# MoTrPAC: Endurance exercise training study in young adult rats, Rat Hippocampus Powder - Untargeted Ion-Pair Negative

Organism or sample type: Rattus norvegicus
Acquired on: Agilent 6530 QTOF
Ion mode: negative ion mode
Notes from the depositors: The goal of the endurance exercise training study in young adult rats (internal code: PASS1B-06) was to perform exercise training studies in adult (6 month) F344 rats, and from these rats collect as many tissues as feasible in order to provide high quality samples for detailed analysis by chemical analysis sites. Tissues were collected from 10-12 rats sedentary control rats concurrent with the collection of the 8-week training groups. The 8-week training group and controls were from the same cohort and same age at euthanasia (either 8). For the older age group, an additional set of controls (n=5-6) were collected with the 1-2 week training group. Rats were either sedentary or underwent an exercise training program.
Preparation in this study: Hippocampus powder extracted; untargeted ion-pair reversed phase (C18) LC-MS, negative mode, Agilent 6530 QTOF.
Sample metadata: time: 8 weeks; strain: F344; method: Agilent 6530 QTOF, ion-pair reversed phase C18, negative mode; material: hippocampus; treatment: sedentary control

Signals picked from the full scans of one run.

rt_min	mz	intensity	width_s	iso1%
1.43	1169.191	5.4e3	14	-
1.43	784.089	4.7e3	14	22
1.43	383.097	3.0e3	7	-
1.43	1108.172	2.4e3	11	-
1.43	1051.156	1.8e3	13	-
1.43	844.108	1.6e3	8	-
1.43	1197.197	1.6e3	6	-
1.43	943.076	1.5e3	16	-
1.43	873.110	1.4e3	6	-
1.43	1161.162	1.4e3	6	-
1.43	1117.193	1.4e3	4	-
1.43	243.063	1.4e3	7	-
1.43	607.121	1.3e3	7	-
1.43	937.137	1.3e3	4	-
1.45	909.136	5.9e3	15	25
1.45	1191.173	4.7e3	15	-
1.45	951.183	3.9e3	11	26
1.45	1066.125	3.5e3	14	37
1.45	643.070	3.1e3	15	35
1.45	1092.202	3.1e3	12	-
1.45	810.164	2.7e3	10	-
1.45	1072.138	2.5e3	16	28
1.45	802.059	1.9e3	14	-
1.45	116.072	1.9e3	6	-
1.45	173.009	1.7e3	6	-
1.45	989.136	1.6e3	9	-
1.45	649.080	1.6e3	8	-
1.45	562.070	1.5e3	10	-
1.45	760.009	1.4e3	15	-
1.45	611.145	1.4e3	9	-
1.45	346.054	1.4e3	11	-
1.45	985.127	1.4e3	11	-
1.45	237.989	1.4e3	11	-
1.45	987.126	1.3e3	14	-
1.46	59.015	1.9e3	16	-
1.46	1084.092	1.8e3	15	-
1.46	1104.077	1.6e3	7	-
1.46	826.135	1.6e3	12	-
1.46	965.058	1.5e3	16	-
1.46	1114.182	1.5e3	12	-
1.48	925.107	3.5e3	15	28
1.48	947.089	2.8e3	16	-
1.48	486.079	2.6e3	15	-
1.48	806.070	2.5e3	13	-
1.48	790.099	2.4e3	17	-
1.48	967.152	2.2e3	11	-
1.48	1110.088	1.7e3	17	37
1.48	973.162	1.6e3	11	-
1.48	1132.072	1.3e3	7	-
1.48	848.115	1.2e3	7	-
1.48	1152.132	1.2e3	11	-
1.50	669.144	1.8e3	12	-
1.50	969.070	1.4e3	13	-
1.50	963.060	1.3e3	12	-
1.50	993.229	1.2e3	9	-
1.51	314.028	4.6e3	12	-
1.51	1088.107	2.7e3	16	32
1.51	174.041	2.2e3	11	-
1.51	1130.153	1.9e3	12	36
1.51	769.120	1.2e3	14	-
1.51	502.053	1.2e3	13	-
1.53	606.118	3.8e3	14	-
1.53	477.027	1.4e3	12	-
1.55	1050.155	4.8e3	15	-
1.55	931.119	2.3e3	16	-
1.55	1192.176	1.5e3	14	-
1.55	661.038	1.3e3	14	-
1.56	460.005	4.4e3	18	-
1.56	1170.192	1.6e3	13	-
1.56	1106.078	1.6e3	12	49
1.56	1126.142	1.3e3	14	-
1.58	585.051	5.4e3	16	23
1.58	1008.108	4.0e3	16	40
1.58	1127.144	3.8e3	8	-
1.58	563.069	2.6e3	16	-
1.58	888.156	2.2e3	14	48
1.58	982.995	1.4e3	20	-
1.58	779.995	1.4e3	18	-
1.58	923.009	1.3e3	10	-
1.60	303.013	6.2e3	19	-
1.60	986.126	5.3e3	15	-
1.60	1149.126	4.6e3	15	31
1.60	883.060	4.0e3	15	24
1.60	1165.097	3.0e3	14	41
1.60	318.987	2.5e3	18	-
1.60	1171.110	2.1e3	17	49
1.60	1193.090	1.2e3	17	-
1.61	867.088	6.0e3	15	21
1.61	726.070	4.3e3	17	21
1.61	601.021	4.0e3	17	20
1.61	742.040	3.9e3	16	27
1.61	239.937	3.5e3	17	27
1.61	1046.060	3.4e3	16	-
1.61	764.023	2.8e3	17	22
1.61	1024.078	2.7e3	15	-
1.61	466.014	2.5e3	17	-
1.61	618.991	1.8e3	9	-
1.61	901.028	1.6e3	16	-
1.61	1126.059	1.4e3	15	-
1.61	781.990	1.3e3	9	-
